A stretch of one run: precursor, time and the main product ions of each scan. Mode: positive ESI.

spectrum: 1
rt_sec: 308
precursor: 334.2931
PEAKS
mz[88.0062]=347
mz[153.0266]=390
mz[187.1561]=269
mz[200.1692]=290
mz[203.9801]=312
mz[253.9936]=305
mz[260.2454]=312
mz[275.1946]=269
mz[306.0912]=326
mz[316.2883]=269
mz[332.1917]=432
mz[332.2222]=298
mz[332.3171]=999
mz[334.2919]=957
//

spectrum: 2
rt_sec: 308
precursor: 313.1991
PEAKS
mz[109.0977]=398
mz[117.0542]=418
mz[120.0948]=387
mz[139.1056]=591
mz[232.9279]=418
mz[235.1567]=469
mz[254.2505]=999
mz[275.0923]=418
mz[278.2140]=652
mz[278.8085]=500
mz[281.1630]=489
mz[283.1589]=510
mz[294.2881]=449
mz[298.2688]=581
//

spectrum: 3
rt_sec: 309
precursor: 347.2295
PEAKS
mz[125.1304]=394
mz[215.0269]=386
mz[251.0901]=368
mz[272.9875]=464
mz[283.1489]=377
mz[287.1964]=648
mz[288.1984]=464
mz[303.1767]=377
mz[322.1646]=386
mz[327.1781]=403
mz[330.3032]=456
mz[336.0612]=500
mz[345.2125]=771
mz[347.2296]=999
//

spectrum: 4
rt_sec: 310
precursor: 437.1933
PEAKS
mz[123.1347]=290
mz[256.1009]=326
mz[283.1589]=239
mz[300.9352]=311
mz[361.2802]=239
mz[377.2661]=304
mz[395.1197]=362
mz[399.1812]=297
mz[409.2487]=261
mz[419.2745]=319
mz[420.9919]=355
mz[435.2087]=311
mz[435.2720]=565
mz[437.1960]=999
//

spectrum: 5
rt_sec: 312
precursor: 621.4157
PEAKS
mz[226.9432]=129
mz[279.0344]=101
mz[293.1179]=94
mz[293.1929]=137
mz[322.9007]=122
mz[327.2715]=114
mz[373.1985]=86
mz[403.1913]=91
mz[449.4673]=89
mz[498.0035]=145
mz[612.9465]=94
mz[619.3783]=94
mz[619.6265]=134
mz[621.4139]=999
//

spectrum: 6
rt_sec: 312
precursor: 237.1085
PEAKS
mz[111.0437]=330
mz[123.1169]=258
mz[135.0788]=330
mz[159.0653]=427
mz[161.1151]=411
mz[195.1047]=274
mz[212.9654]=387
mz[220.1143]=443
mz[231.0815]=242
mz[235.1326]=298
mz[235.2053]=266
mz[237.1073]=999
//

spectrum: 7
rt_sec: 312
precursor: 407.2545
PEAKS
mz[121.0432]=105
mz[189.1707]=166
mz[238.1539]=130
mz[281.1795]=125
mz[297.1388]=128
mz[341.2399]=111
mz[353.6675]=117
mz[362.9274]=114
mz[382.1330]=133
mz[389.2211]=208
mz[389.2483]=172
mz[404.2462]=117
mz[405.2156]=119
mz[407.2516]=999
//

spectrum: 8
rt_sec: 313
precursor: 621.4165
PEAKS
mz[164.1049]=152
mz[189.0968]=113
mz[195.0742]=118
mz[303.2596]=145
mz[335.2114]=135
mz[403.9070]=142
mz[413.2159]=120
mz[465.9709]=149
mz[509.1556]=103
mz[517.5295]=122
mz[583.6276]=142
mz[619.4011]=157
mz[619.8445]=122
mz[621.4189]=999
//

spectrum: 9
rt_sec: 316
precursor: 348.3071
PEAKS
mz[102.0916]=829
mz[115.9970]=808
mz[150.0692]=935
mz[154.9306]=872
mz[220.9832]=808
mz[237.1505]=893
mz[301.3493]=489
mz[308.2744]=786
mz[311.2203]=680
mz[312.2921]=383
mz[327.1453]=978
mz[340.2330]=935
mz[346.2729]=999
mz[346.3181]=808
//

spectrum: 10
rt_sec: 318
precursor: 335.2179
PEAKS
mz[105.0711]=687
mz[107.0697]=500
mz[145.1005]=562
mz[220.1997]=487
mz[227.1199]=512
mz[237.1198]=537
mz[241.0404]=500
mz[260.0010]=649
mz[273.2365]=712
mz[275.1512]=475
mz[297.1140]=999
mz[301.1695]=500
mz[320.1667]=500
mz[335.2183]=524
//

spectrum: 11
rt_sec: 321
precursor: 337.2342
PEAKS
mz[173.0895]=474
mz[204.1475]=371
mz[210.0303]=371
mz[236.0942]=453
mz[239.1561]=494
mz[257.0633]=412
mz[279.2236]=525
mz[289.1715]=505
mz[299.1524]=463
mz[319.2308]=484
mz[322.2427]=402
mz[335.1519]=474
mz[335.2243]=999
mz[337.2293]=958
//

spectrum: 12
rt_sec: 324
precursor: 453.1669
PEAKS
mz[187.0961]=93
mz[293.2032]=98
mz[315.2644]=91
mz[327.1528]=108
mz[327.1996]=101
mz[340.2848]=187
mz[378.2795]=103
mz[393.3255]=101
mz[404.8797]=98
mz[419.3029]=91
mz[437.2476]=116
mz[445.6654]=101
mz[450.2780]=149
mz[453.1656]=999
//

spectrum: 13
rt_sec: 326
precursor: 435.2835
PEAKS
mz[97.0631]=165
mz[139.0491]=178
mz[151.9696]=186
mz[227.1709]=174
mz[228.9623]=216
mz[240.0680]=220
mz[260.0588]=216
mz[301.1730]=199
mz[309.0436]=254
mz[408.2622]=275
mz[417.2834]=165
mz[419.3391]=241
mz[427.0650]=182
mz[435.2864]=999
//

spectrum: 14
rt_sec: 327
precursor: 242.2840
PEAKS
mz[109.0996]=201
mz[113.0556]=323
mz[121.1066]=286
mz[134.1043]=329
mz[135.0555]=165
mz[150.1325]=213
mz[169.9330]=183
mz[177.1560]=329
mz[184.2375]=238
mz[205.1954]=244
mz[206.0030]=177
mz[242.2805]=999
//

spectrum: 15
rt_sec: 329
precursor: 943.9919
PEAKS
mz[132.9958]=191
mz[233.1071]=115
mz[330.7662]=106
mz[336.2108]=129
mz[388.2894]=118
mz[467.1619]=115
mz[473.3510]=129
mz[515.0380]=147
mz[544.1561]=126
mz[751.5209]=132
mz[894.9584]=118
mz[902.6497]=106
mz[914.1190]=144
mz[943.9899]=999
//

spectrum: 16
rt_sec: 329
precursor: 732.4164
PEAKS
mz[266.2061]=351
mz[283.1722]=390
mz[291.0262]=351
mz[351.2054]=367
mz[489.2880]=406
mz[596.2885]=320
mz[651.4094]=460
mz[654.3132]=336
mz[664.8735]=328
mz[677.4130]=343
mz[686.0184]=375
mz[699.9232]=367
mz[730.7477]=390
mz[732.4166]=999
//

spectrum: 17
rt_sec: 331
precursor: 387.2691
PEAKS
mz[136.9217]=530
mz[154.9329]=592
mz[244.2090]=469
mz[265.9106]=604
mz[302.8993]=629
mz[305.1127]=469
mz[306.1119]=518
mz[323.1190]=999
mz[325.1471]=617
mz[333.8137]=530
mz[341.1279]=937
mz[342.1450]=617
mz[350.3181]=530
mz[385.3050]=765
//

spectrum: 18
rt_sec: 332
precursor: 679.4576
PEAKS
mz[223.0203]=59
mz[232.0202]=76
mz[233.1098]=80
mz[277.1688]=85
mz[311.1210]=77
mz[410.9368]=59
mz[441.2096]=58
mz[475.2575]=70
mz[566.0624]=74
mz[603.4240]=76
mz[615.2393]=56
mz[627.4634]=64
mz[629.8438]=61
mz[679.4581]=999
//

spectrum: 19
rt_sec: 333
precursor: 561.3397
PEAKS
mz[111.1192]=170
mz[125.0635]=155
mz[205.0815]=162
mz[250.1478]=249
mz[263.1461]=189
mz[277.1723]=162
mz[329.1681]=155
mz[346.2064]=151
mz[357.2021]=158
mz[359.2112]=173
mz[363.2270]=155
mz[403.2432]=245
mz[445.2912]=162
mz[561.3428]=999
//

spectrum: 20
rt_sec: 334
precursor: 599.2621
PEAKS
mz[142.9369]=151
mz[249.1543]=97
mz[300.2907]=83
mz[309.7338]=95
mz[311.1255]=173
mz[311.1554]=86
mz[312.1336]=83
mz[313.1221]=71
mz[421.2697]=78
mz[462.1853]=71
mz[574.3184]=76
mz[596.2789]=88
mz[596.3320]=76
mz[599.2642]=999
//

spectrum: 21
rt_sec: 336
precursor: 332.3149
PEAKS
mz[105.0299]=138
mz[149.0577]=519
mz[151.0755]=158
mz[179.1700]=145
mz[183.0699]=135
mz[190.1357]=181
mz[269.3000]=141
mz[275.2739]=138
mz[296.3059]=141
mz[312.2010]=145
mz[314.3026]=168
mz[317.2785]=138
mz[330.1765]=161
mz[332.3136]=999
//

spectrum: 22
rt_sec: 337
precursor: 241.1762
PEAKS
mz[77.9415]=167
mz[84.9322]=163
mz[115.0773]=219
mz[129.0908]=183
mz[137.0942]=167
mz[149.1394]=179
mz[195.1772]=211
mz[202.1706]=199
mz[203.1774]=199
mz[205.1672]=187
mz[205.2071]=179
mz[221.1938]=255
mz[223.2034]=171
mz[241.1792]=999
//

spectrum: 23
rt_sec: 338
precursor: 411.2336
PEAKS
mz[91.0551]=744
mz[181.9299]=835
mz[185.0925]=926
mz[299.1942]=799
mz[304.0402]=708
mz[313.1266]=690
mz[324.2507]=708
mz[343.1472]=799
mz[361.1592]=672
mz[373.1103]=999
mz[408.3077]=799
mz[409.1763]=744
mz[409.2367]=817
mz[409.2729]=781
//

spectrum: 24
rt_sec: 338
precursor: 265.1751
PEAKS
mz[109.0996]=130
mz[164.1584]=400
mz[230.2049]=374
mz[231.1662]=374
mz[244.1964]=139
mz[245.1864]=61
mz[246.2034]=443
mz[248.2438]=339
mz[249.1823]=174
mz[263.1217]=96
mz[263.1590]=321
mz[265.1789]=999
//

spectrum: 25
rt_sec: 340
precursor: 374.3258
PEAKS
mz[146.1044]=125
mz[205.0956]=122
mz[227.1979]=154
mz[255.2262]=125
mz[256.2309]=125
mz[267.1451]=128
mz[305.2035]=122
mz[325.2150]=140
mz[328.0278]=131
mz[331.1931]=149
mz[334.1443]=119
mz[372.2542]=215
mz[372.3081]=999
mz[374.3260]=652
//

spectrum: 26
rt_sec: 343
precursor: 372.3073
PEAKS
mz[121.1024]=172
mz[125.0570]=180
mz[129.0682]=188
mz[167.1299]=157
mz[226.0897]=184
mz[238.2494]=149
mz[268.2686]=176
mz[275.1914]=149
mz[277.9916]=165
mz[313.2429]=251
mz[335.2241]=231
mz[355.2716]=192
mz[369.3026]=161
mz[372.3114]=999
//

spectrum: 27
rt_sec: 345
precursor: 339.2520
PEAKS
mz[181.1922]=348
mz[204.0027]=374
mz[219.1792]=330
mz[241.1981]=478
mz[257.2486]=339
mz[279.1972]=400
mz[280.2258]=408
mz[291.1856]=339
mz[323.1761]=478
mz[337.1129]=999
mz[337.1637]=408
mz[337.1966]=408
mz[337.2312]=695
mz[339.2490]=964
//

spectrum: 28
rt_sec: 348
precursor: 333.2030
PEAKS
mz[221.1637]=387
mz[237.1383]=279
mz[243.1339]=351
mz[273.1873]=351
mz[281.2495]=279
mz[283.1084]=288
mz[291.9944]=360
mz[295.2206]=387
mz[309.1838]=378
mz[314.1979]=288
mz[315.3005]=378
mz[331.1534]=477
mz[331.2324]=297
mz[333.1982]=999
//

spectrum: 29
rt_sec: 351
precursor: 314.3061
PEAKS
mz[92.1198]=359
mz[97.1045]=302
mz[105.0367]=415
mz[137.1385]=387
mz[184.1271]=246
mz[187.1071]=591
mz[194.1193]=317
mz[231.1453]=253
mz[233.2287]=570
mz[288.2691]=274
mz[293.1454]=260
mz[295.1833]=310
mz[296.2993]=999
mz[297.3015]=612
//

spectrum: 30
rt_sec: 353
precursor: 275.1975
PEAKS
mz[95.0832]=254
mz[105.0714]=248
mz[165.1633]=310
mz[169.0964]=304
mz[177.1272]=248
mz[183.1750]=217
mz[213.0790]=261
mz[221.1108]=316
mz[236.1987]=248
mz[241.2170]=310
mz[258.2218]=223
mz[273.1153]=316
mz[273.1826]=552
mz[275.1955]=999
//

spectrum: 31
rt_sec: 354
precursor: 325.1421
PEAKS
mz[133.0990]=142
mz[142.9397]=452
mz[155.1165]=165
mz[197.1059]=157
mz[211.1824]=145
mz[225.1926]=177
mz[266.2093]=181
mz[281.2949]=421
mz[282.3087]=216
mz[285.2830]=397
mz[307.3039]=197
mz[308.3201]=260
mz[323.2890]=189
mz[325.1423]=999
//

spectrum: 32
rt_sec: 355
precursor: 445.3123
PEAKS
mz[187.1723]=245
mz[218.0874]=270
mz[240.1268]=251
mz[320.1385]=245
mz[329.1609]=233
mz[335.1531]=227
mz[349.1085]=270
mz[379.1663]=227
mz[404.2631]=264
mz[416.2679]=233
mz[417.1536]=349
mz[429.2934]=239
mz[443.3480]=257
mz[445.3175]=999
//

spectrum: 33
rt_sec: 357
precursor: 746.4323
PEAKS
mz[133.0830]=245
mz[142.9438]=250
mz[227.2043]=514
mz[313.1616]=250
mz[355.1458]=413
mz[479.1274]=250
mz[622.6821]=255
mz[652.0442]=255
mz[730.8173]=250
mz[735.9269]=341
mz[742.4202]=293
mz[743.9252]=250
mz[743.9728]=255
mz[746.4350]=999
//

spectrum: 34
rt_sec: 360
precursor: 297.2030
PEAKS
mz[109.0997]=267
mz[200.2536]=221
mz[236.2108]=210
mz[241.9501]=221
mz[247.1039]=182
mz[254.0887]=221
mz[255.2258]=216
mz[257.2453]=278
mz[259.1837]=272
mz[268.1548]=307
mz[277.1985]=227
mz[281.1897]=204
mz[295.2230]=653
mz[297.2035]=999
//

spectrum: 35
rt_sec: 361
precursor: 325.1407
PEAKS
mz[117.0499]=148
mz[142.9344]=349
mz[142.9534]=182
mz[155.0596]=179
mz[167.1041]=123
mz[223.0950]=130
mz[229.0952]=123
mz[253.2360]=123
mz[265.2555]=139
mz[270.9388]=130
mz[282.2721]=123
mz[289.1787]=170
mz[323.1513]=148
mz[325.1417]=999
//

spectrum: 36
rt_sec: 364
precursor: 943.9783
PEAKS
mz[295.7649]=853
mz[342.2078]=957
mz[446.7881]=874
mz[491.2758]=874
mz[492.0746]=874
mz[583.3253]=791
mz[593.3568]=853
mz[601.1537]=853
mz[618.4485]=832
mz[619.2358]=853
mz[636.8572]=936
mz[852.1960]=874
mz[887.1108]=999
mz[940.9833]=812
//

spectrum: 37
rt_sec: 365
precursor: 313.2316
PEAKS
mz[98.0935]=119
mz[101.1387]=125
mz[121.0652]=125
mz[137.1292]=144
mz[171.1028]=106
mz[184.0785]=119
mz[197.1508]=119
mz[208.0222]=116
mz[231.9690]=127
mz[259.0813]=100
mz[267.2431]=130
mz[279.2341]=135
mz[311.0663]=119
mz[313.2344]=999
//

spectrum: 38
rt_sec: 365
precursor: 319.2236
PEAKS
mz[105.0672]=152
mz[167.1891]=84
mz[179.0901]=152
mz[205.1301]=132
mz[207.0616]=164
mz[207.0874]=120
mz[248.1845]=128
mz[258.1946]=136
mz[262.2463]=196
mz[301.2139]=480
mz[302.2135]=148
mz[316.7647]=48
mz[317.2106]=827
mz[319.2259]=999
//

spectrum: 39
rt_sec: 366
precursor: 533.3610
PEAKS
mz[200.7694]=35
mz[266.1445]=36
mz[273.1810]=43
mz[390.8980]=48
mz[415.2861]=48
mz[426.3832]=43
mz[480.7978]=39
mz[495.5818]=36
mz[530.1981]=41
mz[530.3325]=36
mz[531.2526]=51
mz[531.2994]=40
mz[531.3605]=149
mz[533.3665]=999
//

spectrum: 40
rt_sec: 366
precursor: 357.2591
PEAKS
mz[95.0444]=71
mz[103.0512]=75
mz[148.0695]=78
mz[168.1710]=58
mz[187.0771]=75
mz[227.2703]=73
mz[268.2331]=69
mz[289.1551]=82
mz[291.1893]=105
mz[313.0703]=65
mz[338.1698]=69
mz[355.1468]=239
mz[355.3316]=84
mz[357.2598]=999
//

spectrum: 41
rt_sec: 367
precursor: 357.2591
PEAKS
mz[79.9220]=87
mz[114.0313]=67
mz[243.1372]=68
mz[272.1721]=67
mz[287.1584]=75
mz[287.1960]=81
mz[293.1981]=85
mz[296.2769]=68
mz[299.1583]=76
mz[322.9189]=71
mz[333.2214]=70
mz[355.1703]=135
mz[355.2548]=120
mz[357.2600]=999
//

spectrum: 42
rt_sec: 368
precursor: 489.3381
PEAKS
mz[109.1059]=96
mz[204.0397]=96
mz[236.1556]=92
mz[299.1768]=117
mz[423.2816]=113
mz[425.2822]=96
mz[432.9714]=103
mz[451.3555]=101
mz[453.3195]=96
mz[458.1505]=115
mz[473.9269]=96
mz[486.3295]=119
mz[487.2976]=193
mz[489.3397]=999
//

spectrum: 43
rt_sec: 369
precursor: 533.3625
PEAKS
mz[229.1493]=307
mz[241.1457]=328
mz[254.1616]=357
mz[265.9106]=314
mz[319.2311]=371
mz[325.2224]=321
mz[399.1743]=970
mz[425.4998]=307
mz[501.5631]=357
mz[520.8173]=378
mz[530.3558]=514
mz[531.3632]=999
mz[531.4587]=314
mz[533.3660]=999
//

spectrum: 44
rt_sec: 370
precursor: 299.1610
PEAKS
mz[135.0671]=69
mz[135.8872]=61
mz[166.1072]=63
mz[169.1064]=69
mz[191.1742]=67
mz[209.1890]=60
mz[239.2286]=66
mz[240.2408]=61
mz[258.2551]=75
mz[283.2249]=85
mz[283.2552]=70
mz[297.1833]=70
mz[297.2364]=219
mz[299.1623]=999
//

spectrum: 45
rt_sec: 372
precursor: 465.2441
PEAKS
mz[133.0921]=313
mz[142.9422]=467
mz[195.1297]=214
mz[237.1414]=199
mz[302.2691]=323
mz[319.2221]=234
mz[382.1913]=204
mz[399.1789]=999
mz[400.1897]=239
mz[401.1674]=199
mz[460.7484]=298
mz[463.2980]=278
mz[463.3709]=234
mz[465.2466]=437
//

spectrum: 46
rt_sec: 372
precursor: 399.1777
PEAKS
mz[160.1038]=37
mz[165.8869]=30
mz[183.8625]=30
mz[232.0023]=34
mz[239.2387]=51
mz[245.1524]=41
mz[283.2648]=161
mz[307.7614]=31
mz[321.1331]=34
mz[331.2153]=50
mz[357.0482]=43
mz[381.3127]=30
mz[397.2912]=46
mz[399.1791]=999
//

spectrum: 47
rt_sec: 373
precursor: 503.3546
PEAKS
mz[203.1055]=166
mz[240.2257]=147
mz[282.2320]=140
mz[363.2310]=140
mz[435.2482]=160
mz[451.2289]=147
mz[467.8161]=163
mz[467.8506]=144
mz[488.2541]=144
mz[500.2671]=153
mz[501.2752]=172
mz[501.3618]=144
mz[501.8130]=166
mz[503.3529]=999
//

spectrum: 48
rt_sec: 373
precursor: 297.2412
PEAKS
mz[123.1148]=364
mz[160.1139]=398
mz[161.1380]=406
mz[163.1172]=381
mz[197.8192]=415
mz[231.9053]=415
mz[243.2148]=415
mz[257.2488]=423
mz[277.2123]=372
mz[289.0400]=635
mz[293.8785]=440
mz[295.2224]=931
mz[295.2590]=381
mz[297.2371]=999
//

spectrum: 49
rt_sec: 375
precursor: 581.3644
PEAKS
mz[123.0442]=220
mz[156.0700]=160
mz[162.9648]=156
mz[171.0586]=220
mz[246.1507]=163
mz[279.1976]=198
mz[294.2426]=326
mz[298.2380]=223
mz[312.2047]=166
mz[399.1814]=163
mz[443.2047]=313
mz[578.3347]=246
mz[579.2802]=217
mz[581.3608]=999
//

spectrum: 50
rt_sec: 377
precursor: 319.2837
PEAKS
mz[133.0877]=330
mz[139.0517]=469
mz[151.0924]=478
mz[152.0974]=313
mz[170.2110]=408
mz[175.9003]=426
mz[219.1176]=591
mz[222.1151]=339
mz[245.2241]=339
mz[258.2490]=252
mz[263.2336]=365
mz[303.9326]=330
mz[317.0552]=434
mz[317.2110]=999
//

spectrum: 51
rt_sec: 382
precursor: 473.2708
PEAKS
mz[175.1487]=214
mz[192.1526]=148
mz[219.1146]=159
mz[233.2013]=163
mz[239.1441]=152
mz[317.3352]=152
mz[373.2141]=228
mz[406.2987]=177
mz[409.1601]=228
mz[427.1520]=192
mz[470.4089]=152
mz[471.3344]=185
mz[471.4045]=159
mz[473.2760]=999
//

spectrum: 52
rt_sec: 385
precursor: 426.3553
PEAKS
mz[126.1007]=218
mz[194.9687]=255
mz[229.0530]=244
mz[292.9035]=229
mz[309.2841]=340
mz[339.1529]=276
mz[355.2152]=197
mz[367.3087]=276
mz[395.2423]=287
mz[403.8472]=287
mz[423.8143]=223
mz[424.1463]=260
mz[424.2733]=250
mz[426.3521]=999
//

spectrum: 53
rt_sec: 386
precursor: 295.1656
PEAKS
mz[92.0319]=139
mz[97.0633]=194
mz[119.0805]=156
mz[156.9514]=148
mz[158.9700]=198
mz[160.1365]=139
mz[173.1211]=152
mz[227.0932]=164
mz[235.0712]=169
mz[276.1892]=245
mz[278.2272]=219
mz[279.2279]=270
mz[293.2086]=573
mz[295.1653]=999
//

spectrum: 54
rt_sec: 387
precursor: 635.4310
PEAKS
mz[294.2435]=66
mz[301.1408]=68
mz[331.2006]=79
mz[335.1422]=94
mz[339.1553]=161
mz[354.1917]=69
mz[439.3225]=62
mz[486.8607]=83
mz[591.2009]=61
mz[615.4967]=64
mz[625.5809]=104
mz[632.1891]=75
mz[632.3619]=123
mz[635.4310]=999
//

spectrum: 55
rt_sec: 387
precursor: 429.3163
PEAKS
mz[226.9461]=184
mz[231.9476]=184
mz[295.1614]=220
mz[309.2854]=163
mz[315.1953]=224
mz[321.2363]=200
mz[331.3274]=167
mz[381.3358]=200
mz[408.1782]=192
mz[426.3418]=220
mz[426.3723]=179
mz[427.2258]=294
mz[427.2711]=184
mz[429.3159]=999
//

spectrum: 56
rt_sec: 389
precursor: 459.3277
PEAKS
mz[190.1795]=37
mz[192.9949]=32
mz[247.1476]=32
mz[257.1530]=35
mz[279.9927]=27
mz[314.6568]=46
mz[315.0877]=30
mz[333.0105]=30
mz[343.2355]=35
mz[349.3912]=30
mz[351.1568]=28
mz[353.6526]=30
mz[457.3074]=28
mz[459.3302]=999
//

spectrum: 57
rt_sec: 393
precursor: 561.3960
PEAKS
mz[140.9638]=69
mz[168.0625]=72
mz[179.0953]=61
mz[225.0910]=58
mz[249.8929]=55
mz[329.2547]=51
mz[345.1999]=54
mz[400.7731]=70
mz[499.8128]=58
mz[538.6404]=57
mz[539.3381]=57
mz[558.4036]=66
mz[558.6576]=56
mz[561.3978]=999
//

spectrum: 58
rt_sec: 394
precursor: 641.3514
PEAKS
mz[131.0678]=79
mz[186.0851]=74
mz[287.1479]=82
mz[341.2067]=123
mz[375.2023]=97
mz[375.2505]=77
mz[492.2373]=82
mz[561.3979]=999
mz[562.3976]=419
mz[563.4051]=271
mz[593.4676]=102
mz[622.3591]=79
mz[629.9540]=84
mz[639.4013]=769
//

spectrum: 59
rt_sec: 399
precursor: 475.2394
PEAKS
mz[157.8178]=117
mz[214.1203]=101
mz[249.1857]=108
mz[271.1977]=112
mz[299.1529]=92
mz[365.1758]=119
mz[410.1995]=105
mz[424.2702]=112
mz[424.8229]=92
mz[425.8162]=96
mz[463.2728]=96
mz[465.9154]=103
mz[473.3398]=367
mz[475.2427]=999
//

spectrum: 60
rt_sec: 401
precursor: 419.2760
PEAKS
mz[136.0753]=42
mz[189.1051]=40
mz[191.0423]=50
mz[216.9193]=44
mz[258.1945]=43
mz[277.1360]=40
mz[329.1754]=49
mz[347.2776]=44
mz[353.1753]=114
mz[371.1942]=44
mz[371.7734]=48
mz[387.9089]=44
mz[416.3979]=66
mz[419.2770]=999
//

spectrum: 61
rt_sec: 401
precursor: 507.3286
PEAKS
mz[123.0882]=63
mz[123.1302]=58
mz[146.1046]=62
mz[211.0962]=62
mz[303.1904]=60
mz[319.2169]=68
mz[387.7012]=64
mz[438.8012]=60
mz[445.2914]=76
mz[457.9247]=69
mz[489.3595]=58
mz[504.3394]=67
mz[504.3797]=108
mz[507.3279]=999
//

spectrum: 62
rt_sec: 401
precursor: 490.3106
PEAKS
mz[121.0476]=110
mz[135.1204]=110
mz[171.0689]=106
mz[272.1719]=98
mz[273.1743]=93
mz[283.2191]=145
mz[288.1945]=106
mz[329.2512]=93
mz[422.1604]=93
mz[426.0994]=131
mz[435.7506]=96
mz[487.2975]=120
mz[487.3631]=430
mz[490.3123]=999
//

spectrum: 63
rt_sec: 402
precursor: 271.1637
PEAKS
mz[99.0443]=83
mz[125.8773]=72
mz[158.1304]=57
mz[165.1622]=89
mz[207.1188]=67
mz[225.2255]=93
mz[227.0962]=64
mz[227.1982]=61
mz[233.2316]=98
mz[239.8895]=71
mz[252.2898]=54
mz[265.2231]=103
mz[266.2645]=67
mz[271.1641]=999
//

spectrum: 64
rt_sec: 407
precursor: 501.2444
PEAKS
mz[142.9392]=211
mz[239.1472]=175
mz[253.1935]=200
mz[287.1314]=154
mz[353.1664]=193
mz[379.1743]=158
mz[445.1530]=179
mz[497.7551]=183
mz[497.8217]=175
mz[498.3192]=165
mz[498.3619]=319
mz[499.2959]=158
mz[499.3790]=294
mz[501.2493]=999
//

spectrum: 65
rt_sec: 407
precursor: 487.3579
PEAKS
mz[166.0894]=64
mz[208.9734]=59
mz[271.1678]=67
mz[276.1529]=68
mz[353.1785]=73
mz[354.1600]=65
mz[421.1574]=64
mz[428.3210]=62
mz[445.1446]=64
mz[455.3561]=70
mz[468.2811]=59
mz[485.3339]=90
mz[485.3909]=67
mz[487.3604]=999
//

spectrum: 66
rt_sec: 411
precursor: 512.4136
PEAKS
mz[114.9129]=153
mz[133.0831]=131
mz[221.1225]=142
mz[257.2508]=206
mz[283.1824]=147
mz[301.2766]=306
mz[348.0534]=159
mz[398.2871]=139
mz[407.3362]=156
mz[455.3519]=139
mz[495.3920]=982
mz[496.3876]=431
mz[497.3872]=214
mz[512.4185]=999
//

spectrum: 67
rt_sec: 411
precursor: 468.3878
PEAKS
mz[122.9448]=113
mz[133.0869]=312
mz[177.1113]=303
mz[178.1123]=133
mz[265.1680]=203
mz[283.1835]=149
mz[355.1853]=111
mz[381.2506]=115
mz[383.1728]=156
mz[451.3653]=999
mz[452.3596]=346
mz[453.3683]=174
mz[465.7780]=230
mz[468.3901]=570
//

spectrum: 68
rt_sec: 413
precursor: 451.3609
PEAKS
mz[165.9893]=266
mz[177.1165]=285
mz[221.1461]=329
mz[283.1637]=316
mz[301.2666]=266
mz[337.2881]=266
mz[345.2961]=303
mz[383.1737]=480
mz[383.2193]=303
mz[389.2428]=278
mz[437.2933]=303
mz[448.2403]=278
mz[449.2458]=379
mz[451.3634]=999
//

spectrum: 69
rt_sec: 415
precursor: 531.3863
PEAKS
mz[133.1060]=63
mz[137.0452]=76
mz[314.2227]=62
mz[346.2435]=58
mz[395.2144]=60
mz[431.2710]=58
mz[457.0265]=65
mz[487.3835]=68
mz[496.8317]=71
mz[505.0235]=76
mz[510.3105]=86
mz[510.9132]=80
mz[529.3475]=109
mz[531.3851]=999
//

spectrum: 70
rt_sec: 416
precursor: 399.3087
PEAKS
mz[119.0892]=80
mz[188.1511]=79
mz[210.1200]=77
mz[216.0320]=86
mz[311.7193]=112
mz[312.2959]=77
mz[332.6729]=72
mz[339.2626]=101
mz[340.2606]=72
mz[342.2554]=86
mz[396.2439]=77
mz[397.2693]=260
mz[397.2976]=79
mz[399.3062]=999
//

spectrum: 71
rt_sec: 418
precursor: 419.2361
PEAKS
mz[101.9891]=60
mz[131.0907]=64
mz[283.1522]=55
mz[303.1939]=55
mz[338.1624]=53
mz[349.9123]=52
mz[351.2495]=999
mz[352.2526]=106
mz[352.2991]=57
mz[353.2575]=65
mz[385.1739]=43
mz[416.2722]=75
mz[417.2307]=55
mz[417.3050]=57
//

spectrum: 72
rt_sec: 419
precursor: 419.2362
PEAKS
mz[129.0253]=96
mz[139.0493]=84
mz[177.1166]=94
mz[182.1851]=80
mz[227.2224]=76
mz[285.1804]=105
mz[299.1810]=84
mz[321.2402]=90
mz[351.2516]=999
mz[352.2538]=364
mz[387.2549]=88
mz[416.1993]=82
mz[416.2698]=213
mz[417.2976]=149
//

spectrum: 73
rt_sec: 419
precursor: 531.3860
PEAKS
mz[118.9351]=37
mz[193.1278]=47
mz[245.0715]=34
mz[303.1976]=35
mz[313.2148]=90
mz[377.2276]=33
mz[451.9015]=36
mz[454.2951]=33
mz[471.2965]=44
mz[497.3579]=37
mz[515.5488]=46
mz[529.3464]=177
mz[529.8729]=33
mz[531.3859]=999
//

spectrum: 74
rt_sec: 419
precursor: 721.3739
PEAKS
mz[157.0936]=76
mz[368.2784]=82
mz[392.3106]=76
mz[393.2271]=90
mz[399.3047]=81
mz[413.9327]=81
mz[601.4279]=194
mz[602.4432]=168
mz[656.7289]=82
mz[675.8240]=76
mz[686.3937]=77
mz[686.9193]=77
mz[719.4437]=112
mz[721.3748]=999
//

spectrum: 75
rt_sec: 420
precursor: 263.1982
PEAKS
mz[133.0992]=274
mz[171.9449]=156
mz[201.8511]=148
mz[222.1772]=177
mz[225.1302]=143
mz[231.8116]=139
mz[259.1166]=152
mz[261.1357]=211
mz[263.1966]=999
//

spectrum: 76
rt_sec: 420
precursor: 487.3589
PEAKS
mz[137.1339]=74
mz[191.9955]=73
mz[308.8974]=67
mz[319.1818]=65
mz[320.7660]=97
mz[395.2268]=73
mz[401.2320]=80
mz[421.1633]=165
mz[427.2207]=68
mz[451.3349]=80
mz[454.3038]=71
mz[485.2867]=103
mz[485.3491]=64
mz[487.3624]=999
//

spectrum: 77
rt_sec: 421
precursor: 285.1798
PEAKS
mz[113.0578]=175
mz[135.1135]=130
mz[140.1215]=168
mz[143.0986]=144
mz[151.1514]=42
mz[195.9314]=130
mz[224.2052]=105
mz[229.0800]=140
mz[239.2395]=123
mz[242.2287]=81
mz[250.8220]=42
mz[257.7342]=165
mz[283.1187]=74
mz[285.1819]=999
//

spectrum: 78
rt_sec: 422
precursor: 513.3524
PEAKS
mz[229.1192]=67
mz[255.8652]=74
mz[275.1978]=65
mz[285.1786]=84
mz[303.1974]=69
mz[314.2157]=77
mz[349.0379]=68
mz[361.2385]=67
mz[449.9655]=78
mz[455.3001]=95
mz[456.3078]=101
mz[511.2372]=80
mz[511.3408]=69
mz[513.3536]=999
//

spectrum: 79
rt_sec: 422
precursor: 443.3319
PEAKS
mz[159.1231]=76
mz[173.0818]=72
mz[219.1027]=57
mz[225.2404]=59
mz[274.1061]=85
mz[281.1863]=66
mz[311.2276]=72
mz[317.8991]=71
mz[336.2582]=59
mz[351.2016]=121
mz[377.2621]=57
mz[385.6818]=60
mz[417.7516]=104
mz[443.3349]=999
//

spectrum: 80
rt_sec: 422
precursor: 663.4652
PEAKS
mz[307.2173]=79
mz[330.0644]=72
mz[339.2452]=75
mz[343.2245]=75
mz[351.2487]=110
mz[398.7637]=75
mz[421.2051]=107
mz[484.3171]=85
mz[539.0010]=81
mz[580.6650]=72
mz[621.0197]=82
mz[638.7166]=84
mz[661.4863]=71
mz[663.4631]=999
//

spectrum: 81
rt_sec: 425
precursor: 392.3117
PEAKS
mz[119.0198]=232
mz[122.9360]=165
mz[147.9920]=202
mz[168.1323]=172
mz[170.9597]=210
mz[192.1306]=191
mz[221.1817]=180
mz[222.1507]=210
mz[251.1848]=183
mz[262.1783]=400
mz[263.1852]=270
mz[276.2010]=221
mz[374.3000]=236
mz[392.3126]=999
//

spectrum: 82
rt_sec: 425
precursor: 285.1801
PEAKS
mz[101.0587]=156
mz[165.8485]=115
mz[168.0988]=98
mz[192.1251]=66
mz[201.9953]=113
mz[223.1932]=141
mz[257.2138]=95
mz[268.2625]=98
mz[283.1188]=101
mz[285.1800]=999
//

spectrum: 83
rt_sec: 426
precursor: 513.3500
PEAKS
mz[123.0574]=131
mz[215.1467]=128
mz[244.1750]=143
mz[261.1935]=126
mz[273.1837]=140
mz[285.1858]=143
mz[286.1855]=121
mz[355.1329]=121
mz[373.2988]=128
mz[397.2702]=148
mz[510.6168]=126
mz[511.3346]=230
mz[511.3599]=225
mz[513.3561]=999
//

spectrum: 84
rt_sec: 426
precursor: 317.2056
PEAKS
mz[113.9846]=215
mz[120.8420]=170
mz[149.0641]=170
mz[176.1459]=179
mz[199.0361]=193
mz[229.2520]=255
mz[242.0957]=175
mz[275.1913]=358
mz[275.2195]=157
mz[299.2507]=237
mz[303.7315]=197
mz[315.1647]=184
mz[315.2328]=193
mz[317.2064]=999
//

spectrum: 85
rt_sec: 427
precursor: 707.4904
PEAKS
mz[285.1653]=86
mz[349.2352]=73
mz[476.7478]=73
mz[495.1699]=76
mz[516.8102]=75
mz[614.5989]=104
mz[638.8326]=122
mz[657.9586]=111
mz[677.4754]=87
mz[691.4822]=73
mz[704.3799]=76
mz[705.4318]=78
mz[705.9285]=104
mz[707.4891]=999
//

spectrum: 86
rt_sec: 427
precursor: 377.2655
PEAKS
mz[121.1003]=201
mz[130.0537]=210
mz[195.1216]=272
mz[201.1193]=239
mz[330.1802]=139
mz[345.2187]=186
mz[359.1725]=182
mz[359.2781]=225
mz[374.2915]=172
mz[375.1276]=134
mz[375.1661]=139
mz[375.2870]=148
mz[375.3396]=296
mz[377.2628]=999
//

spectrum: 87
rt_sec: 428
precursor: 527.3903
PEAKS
mz[103.0855]=145
mz[123.0442]=153
mz[136.9195]=156
mz[179.0022]=150
mz[277.1925]=153
mz[413.2687]=198
mz[455.2628]=159
mz[524.3217]=161
mz[524.3733]=173
mz[524.8315]=150
mz[525.3576]=303
mz[525.7484]=145
mz[525.8579]=314
mz[527.3917]=999
//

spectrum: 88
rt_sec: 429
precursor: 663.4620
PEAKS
mz[139.1080]=69
mz[291.9744]=75
mz[355.2641]=67
mz[382.3279]=82
mz[409.2890]=81
mz[420.2368]=82
mz[471.2312]=82
mz[507.2940]=72
mz[592.3440]=105
mz[617.3354]=72
mz[645.4294]=70
mz[655.2454]=87
mz[661.3988]=116
mz[663.4656]=999
//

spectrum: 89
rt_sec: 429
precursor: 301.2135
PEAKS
mz[110.9201]=116
mz[139.1127]=136
mz[203.1992]=122
mz[223.1515]=133
mz[257.2361]=104
mz[263.1916]=104
mz[265.8848]=130
mz[283.1724]=139
mz[285.1653]=98
mz[287.1786]=110
mz[298.8053]=68
mz[299.1082]=157
mz[299.1989]=116
mz[301.2109]=999
//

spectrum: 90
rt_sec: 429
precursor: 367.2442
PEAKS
mz[98.9766]=175
mz[158.0855]=162
mz[236.8445]=210
mz[285.1364]=193
mz[299.1908]=166
mz[301.2081]=166
mz[319.1567]=219
mz[326.2249]=166
mz[339.1754]=162
mz[344.1656]=171
mz[365.1396]=254
mz[365.2256]=272
mz[365.2675]=552
mz[367.2465]=999
//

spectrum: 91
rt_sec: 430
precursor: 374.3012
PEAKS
mz[103.0390]=26
mz[113.9038]=25
mz[165.1775]=30
mz[167.1015]=24
mz[188.1129]=37
mz[194.9519]=25
mz[271.1649]=30
mz[303.1766]=24
mz[331.2115]=24
mz[335.3172]=24
mz[355.3689]=25
mz[356.3940]=25
mz[372.3756]=28
mz[374.3029]=999
//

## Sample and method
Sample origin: Homo sapiens
Instrument: maXis
Preparation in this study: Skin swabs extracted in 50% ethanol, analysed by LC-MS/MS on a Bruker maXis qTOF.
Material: facial skin swab
Time: day 6
Project: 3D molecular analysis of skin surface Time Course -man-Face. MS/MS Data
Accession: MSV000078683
